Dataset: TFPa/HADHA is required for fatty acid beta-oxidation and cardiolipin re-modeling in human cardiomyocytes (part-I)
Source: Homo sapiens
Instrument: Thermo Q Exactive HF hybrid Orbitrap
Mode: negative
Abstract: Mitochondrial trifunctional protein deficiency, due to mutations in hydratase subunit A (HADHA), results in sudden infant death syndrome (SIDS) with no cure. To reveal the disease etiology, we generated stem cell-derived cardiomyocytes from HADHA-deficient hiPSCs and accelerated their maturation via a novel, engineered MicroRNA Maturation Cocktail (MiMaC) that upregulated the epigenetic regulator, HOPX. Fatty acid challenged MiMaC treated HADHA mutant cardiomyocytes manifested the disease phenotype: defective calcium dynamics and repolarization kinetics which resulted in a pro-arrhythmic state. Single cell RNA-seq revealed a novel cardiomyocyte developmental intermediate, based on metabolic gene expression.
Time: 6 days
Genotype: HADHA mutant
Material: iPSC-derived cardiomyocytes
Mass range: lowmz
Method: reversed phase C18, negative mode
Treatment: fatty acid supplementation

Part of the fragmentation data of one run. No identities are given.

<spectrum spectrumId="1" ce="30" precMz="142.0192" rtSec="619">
<mzs>77.1258 101.4978 114.0443 115.0292 138.2251</mzs>
<intensities>45 47 45 100 49</intensities>
</spectrum>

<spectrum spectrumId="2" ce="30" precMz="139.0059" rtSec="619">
<mzs>96.9589 110.7676 129.8872 139.0059</mzs>
<intensities>100 3 3 35</intensities>
</spectrum>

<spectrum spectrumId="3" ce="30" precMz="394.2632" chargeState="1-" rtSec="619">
<mzs>86.9717 124.2788 220.7195 220.7392 312.1721 372.5319</mzs>
<intensities>76 77 74 99 100 74</intensities>
</spectrum>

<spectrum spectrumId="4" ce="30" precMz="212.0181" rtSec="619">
<mzs>92.0493 134.0270 136.0427 141.0003 146.0965 148.1121 156.0114</mzs>
<intensities>28 5 21 30 45 100 18</intensities>
</spectrum>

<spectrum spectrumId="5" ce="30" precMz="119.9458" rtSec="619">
<mzs>103.0057</mzs>
<intensities>100</intensities>
</spectrum>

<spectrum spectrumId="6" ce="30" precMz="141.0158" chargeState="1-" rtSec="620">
<mzs>85.4947 87.6726 137.5106</mzs>
<intensities>98 100 92</intensities>
</spectrum>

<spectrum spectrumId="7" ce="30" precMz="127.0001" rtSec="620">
<mzs>70.7775 83.0487 107.2828 121.9973</mzs>
<intensities>99 92 100 88</intensities>
</spectrum>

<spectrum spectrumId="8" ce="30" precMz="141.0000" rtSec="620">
<mzs>80.8214 89.3745 90.0343</mzs>
<intensities>89 98 100</intensities>
</spectrum>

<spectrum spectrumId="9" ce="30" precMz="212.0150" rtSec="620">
<mzs>92.0493 134.0269 136.0425 141.0004 146.0965 148.1121 156.0113</mzs>
<intensities>31 6 20 28 46 100 20</intensities>
</spectrum>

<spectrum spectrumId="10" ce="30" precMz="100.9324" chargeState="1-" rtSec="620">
<mzs>99.9246 100.9324</mzs>
<intensities>73 100</intensities>
</spectrum>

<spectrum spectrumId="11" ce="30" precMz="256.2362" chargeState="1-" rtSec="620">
<mzs>166.0321 184.0429 256.2364</mzs>
<intensities>3 17 100</intensities>
</spectrum>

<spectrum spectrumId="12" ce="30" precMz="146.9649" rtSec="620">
<mzs>70.7049 85.1394 105.0657 106.4608 116.7197 120.6882</mzs>
<intensities>90 89 81 95 100 79</intensities>
</spectrum>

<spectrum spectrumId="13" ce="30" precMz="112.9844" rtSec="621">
<mzs>72.0313 80.1133 82.0758 82.0877 88.0860 110.8613 110.9657</mzs>
<intensities>77 81 68 100 78 76 73</intensities>
</spectrum>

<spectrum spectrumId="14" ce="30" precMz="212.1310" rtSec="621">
<mzs>92.0494 136.0425 141.0003 146.0965 148.1122 156.0117</mzs>
<intensities>27 22 34 45 100 20</intensities>
</spectrum>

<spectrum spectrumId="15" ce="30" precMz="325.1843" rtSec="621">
<mzs>92.9270 115.8565 183.0117 188.9700 325.1844</mzs>
<intensities>1 1 2 2 100</intensities>
</spectrum>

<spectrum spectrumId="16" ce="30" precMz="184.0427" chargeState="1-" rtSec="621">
<mzs>76.9687 94.9793 157.0510 164.0161 166.0320 182.0269 184.0429</mzs>
<intensities>6 3 1 1 14 2 100</intensities>
</spectrum>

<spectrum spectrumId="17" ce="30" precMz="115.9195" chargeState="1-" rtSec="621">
<mzs>89.0133 99.9246 115.9196</mzs>
<intensities>43 15 100</intensities>
</spectrum>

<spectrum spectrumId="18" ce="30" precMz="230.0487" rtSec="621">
<mzs>110.3157 184.0438 215.6634</mzs>
<intensities>17 65 100</intensities>
</spectrum>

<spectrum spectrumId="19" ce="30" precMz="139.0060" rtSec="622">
<mzs>74.6647 83.1432 93.2318 96.9588 112.3812 121.9725 130.5750 139.0059</mzs>
<intensities>3 3 3 100 3 3 3 40</intensities>
</spectrum>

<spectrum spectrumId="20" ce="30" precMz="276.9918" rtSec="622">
<mzs>112.9844 127.0002 127.0364 141.0157 141.0525 217.9632</mzs>
<intensities>68 100 14 8 3 8</intensities>
</spectrum>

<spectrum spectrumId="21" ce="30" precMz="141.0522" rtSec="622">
<mzs>74.7314 83.8086 95.0492 98.0702</mzs>
<intensities>94 92 93 100</intensities>
</spectrum>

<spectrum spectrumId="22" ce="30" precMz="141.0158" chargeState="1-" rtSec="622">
<mzs>108.4668 141.0190</mzs>
<intensities>53 100</intensities>
</spectrum>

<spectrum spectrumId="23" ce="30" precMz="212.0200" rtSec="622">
<mzs>92.0493 136.0425 141.0004 146.0964 148.1122 156.0116</mzs>
<intensities>27 23 29 42 100 19</intensities>
</spectrum>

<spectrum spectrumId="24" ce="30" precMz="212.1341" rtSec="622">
<mzs>92.0493 134.0269 136.0427 141.0005 146.0964 148.1122 156.0115 212.1354</mzs>
<intensities>29 6 20 30 46 100 18 9</intensities>
</spectrum>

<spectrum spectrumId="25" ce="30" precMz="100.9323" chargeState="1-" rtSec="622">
<mzs>95.9752 100.9324</mzs>
<intensities>1 100</intensities>
</spectrum>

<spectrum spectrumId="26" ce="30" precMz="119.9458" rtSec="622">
<mzs>83.6708 98.9508</mzs>
<intensities>89 100</intensities>
</spectrum>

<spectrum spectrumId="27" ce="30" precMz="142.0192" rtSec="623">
<mzs>99.1205</mzs>
<intensities>100</intensities>
</spectrum>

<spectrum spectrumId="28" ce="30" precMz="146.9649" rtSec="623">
<mzs>77.0340 82.0923 85.0897 89.9271 94.0452 114.8488 116.9944 118.8927 119.9854 127.1709 127.8265 129.0407 132.0733 134.1302 139.8286</mzs>
<intensities>84 72 81 76 67 79 94 100 68 83 71 73 81 76 73</intensities>
</spectrum>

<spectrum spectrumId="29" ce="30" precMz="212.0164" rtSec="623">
<mzs>92.0493 134.0273 136.0426 141.0003 146.0966 148.1121 156.0115</mzs>
<intensities>27 6 25 32 44 100 23</intensities>
</spectrum>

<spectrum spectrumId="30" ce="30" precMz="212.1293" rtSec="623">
<mzs>92.0493 134.0270 136.0427 141.0005 146.0965 148.1121 156.0116</mzs>
<intensities>30 6 23 32 45 100 24</intensities>
</spectrum>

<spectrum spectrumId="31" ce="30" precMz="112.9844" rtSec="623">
<mzs>80.4230 102.2929</mzs>
<intensities>100 90</intensities>
</spectrum>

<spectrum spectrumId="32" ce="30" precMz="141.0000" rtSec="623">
<mzs>72.4025 79.2373 90.9603</mzs>
<intensities>98 93 100</intensities>
</spectrum>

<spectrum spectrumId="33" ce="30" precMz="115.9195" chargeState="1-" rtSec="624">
<mzs>70.0300 82.1155 89.0131 99.9246 115.9194</mzs>
<intensities>7 7 33 44 100</intensities>
</spectrum>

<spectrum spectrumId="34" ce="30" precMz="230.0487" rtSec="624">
<mzs>70.3451 84.5961 93.7756 100.5097 141.8385 184.0428 219.3134 225.3327</mzs>
<intensities>22 27 26 30 24 100 44 27</intensities>
</spectrum>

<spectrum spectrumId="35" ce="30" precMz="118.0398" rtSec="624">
<mzs>91.0289 102.8619 118.0399</mzs>
<intensities>39 10 100</intensities>
</spectrum>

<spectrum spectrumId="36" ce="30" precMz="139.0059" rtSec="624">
<mzs>96.9589 100.3291 107.0188 129.3188 139.0060</mzs>
<intensities>100 4 4 5 36</intensities>
</spectrum>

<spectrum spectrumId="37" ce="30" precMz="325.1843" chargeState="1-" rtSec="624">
<mzs>92.9266 160.0118 161.0092 174.9548 183.0110 188.9705 213.9908 316.6889 325.1844</mzs>
<intensities>2 1 1 1 2 1 6 1 100</intensities>
</spectrum>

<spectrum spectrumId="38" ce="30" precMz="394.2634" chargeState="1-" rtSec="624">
<mzs>220.7288 242.1460 251.3820 268.7776</mzs>
<intensities>100 59 50 59</intensities>
</spectrum>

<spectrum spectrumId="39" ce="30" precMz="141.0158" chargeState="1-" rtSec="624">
<mzs>79.8053 89.7967 130.3174</mzs>
<intensities>90 85 100</intensities>
</spectrum>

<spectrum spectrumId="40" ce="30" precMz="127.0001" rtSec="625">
<mzs>88.5510</mzs>
<intensities>100</intensities>
</spectrum>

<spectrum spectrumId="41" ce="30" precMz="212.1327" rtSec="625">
<mzs>92.0494 136.0426 141.0006 146.0965 148.1122 156.0115</mzs>
<intensities>27 22 31 45 100 21</intensities>
</spectrum>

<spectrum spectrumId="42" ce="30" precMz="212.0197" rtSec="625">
<mzs>92.0493 134.0271 136.0425 141.0005 146.0966 148.1121 156.0115</mzs>
<intensities>29 6 22 31 44 100 22</intensities>
</spectrum>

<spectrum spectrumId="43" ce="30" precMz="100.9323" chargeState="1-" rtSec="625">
<mzs>99.9246 100.9324</mzs>
<intensities>72 100</intensities>
</spectrum>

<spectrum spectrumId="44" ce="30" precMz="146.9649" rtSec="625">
<mzs>71.3471 107.1070 108.1448</mzs>
<intensities>100 86 84</intensities>
</spectrum>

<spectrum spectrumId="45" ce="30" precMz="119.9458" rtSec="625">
<mzs>117.3057</mzs>
<intensities>100</intensities>
</spectrum>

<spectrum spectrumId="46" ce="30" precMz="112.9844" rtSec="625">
<mzs>73.7935</mzs>
<intensities>100</intensities>
</spectrum>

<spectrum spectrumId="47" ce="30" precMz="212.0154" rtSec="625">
<mzs>92.0493 136.0427 141.0004 146.0965 148.1122 156.0114</mzs>
<intensities>29 22 28 40 100 21</intensities>
</spectrum>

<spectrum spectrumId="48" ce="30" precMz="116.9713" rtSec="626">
<mzs>81.8885 90.0082 99.9246</mzs>
<intensities>6 12 100</intensities>
</spectrum>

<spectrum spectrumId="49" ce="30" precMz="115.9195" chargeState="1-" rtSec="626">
<mzs>73.0483 78.0046 89.0132 99.9246 115.9195</mzs>
<intensities>6 6 25 12 100</intensities>
</spectrum>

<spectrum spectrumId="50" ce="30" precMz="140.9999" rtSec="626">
<mzs>71.2254 83.1732 100.7240 109.1040</mzs>
<intensities>94 98 85 100</intensities>
</spectrum>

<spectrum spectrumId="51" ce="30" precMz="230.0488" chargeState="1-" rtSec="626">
<mzs>78.0770 129.9047 184.0440 195.9065</mzs>
<intensities>59 54 100 63</intensities>
</spectrum>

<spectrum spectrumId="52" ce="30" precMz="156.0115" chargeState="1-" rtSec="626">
<mzs>79.9801 79.9872 88.0029 92.0493 129.0450 132.0174 147.0087 156.0116</mzs>
<intensities>1 1 2 38 2 1 1 100</intensities>
</spectrum>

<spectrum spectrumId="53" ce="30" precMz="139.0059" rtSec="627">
<mzs>96.9589 136.9479 137.0355 139.0061</mzs>
<intensities>100 3 3 37</intensities>
</spectrum>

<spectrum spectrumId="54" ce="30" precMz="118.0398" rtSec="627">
<mzs>91.0288 96.8822 100.9245 111.9661 118.0400</mzs>
<intensities>22 8 23 10 100</intensities>
</spectrum>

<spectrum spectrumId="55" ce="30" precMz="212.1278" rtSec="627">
<mzs>92.0494 134.0269 136.0427 141.0004 146.0965 148.1122 156.0114 212.1240</mzs>
<intensities>27 6 23 27 43 100 19 11</intensities>
</spectrum>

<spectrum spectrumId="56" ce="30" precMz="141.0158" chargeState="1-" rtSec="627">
<mzs>89.9440 109.9994 130.5583</mzs>
<intensities>90 96 100</intensities>
</spectrum>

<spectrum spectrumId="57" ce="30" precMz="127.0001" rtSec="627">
<mzs>70.8240 78.3220</mzs>
<intensities>100 85</intensities>
</spectrum>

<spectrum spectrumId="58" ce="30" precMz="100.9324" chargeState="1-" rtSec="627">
<mzs>99.9246 100.9123 100.9324</mzs>
<intensities>62 1 100</intensities>
</spectrum>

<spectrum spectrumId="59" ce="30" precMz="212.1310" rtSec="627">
<mzs>92.0494 136.0424 141.0004 146.0965 148.1122 156.0115</mzs>
<intensities>30 19 30 48 100 17</intensities>
</spectrum>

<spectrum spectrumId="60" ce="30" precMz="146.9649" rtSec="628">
<mzs>88.0999 104.4750</mzs>
<intensities>96 100</intensities>
</spectrum>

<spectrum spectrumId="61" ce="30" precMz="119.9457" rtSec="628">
<mzs>73.1533 74.9578 77.3714 85.5930 91.4014</mzs>
<intensities>88 95 100 98 89</intensities>
</spectrum>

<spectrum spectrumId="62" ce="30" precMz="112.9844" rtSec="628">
<mzs>72.0124 74.0392 74.9925 85.9823 89.1056 89.9485 94.0337 95.0826 95.9510 98.1047 105.0980 106.1392</mzs>
<intensities>80 86 78 73 69 78 100 80 88 88 73 82</intensities>
</spectrum>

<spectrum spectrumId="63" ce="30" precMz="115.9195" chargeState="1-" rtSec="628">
<mzs>89.0132 99.9246 115.9196</mzs>
<intensities>23 26 100</intensities>
</spectrum>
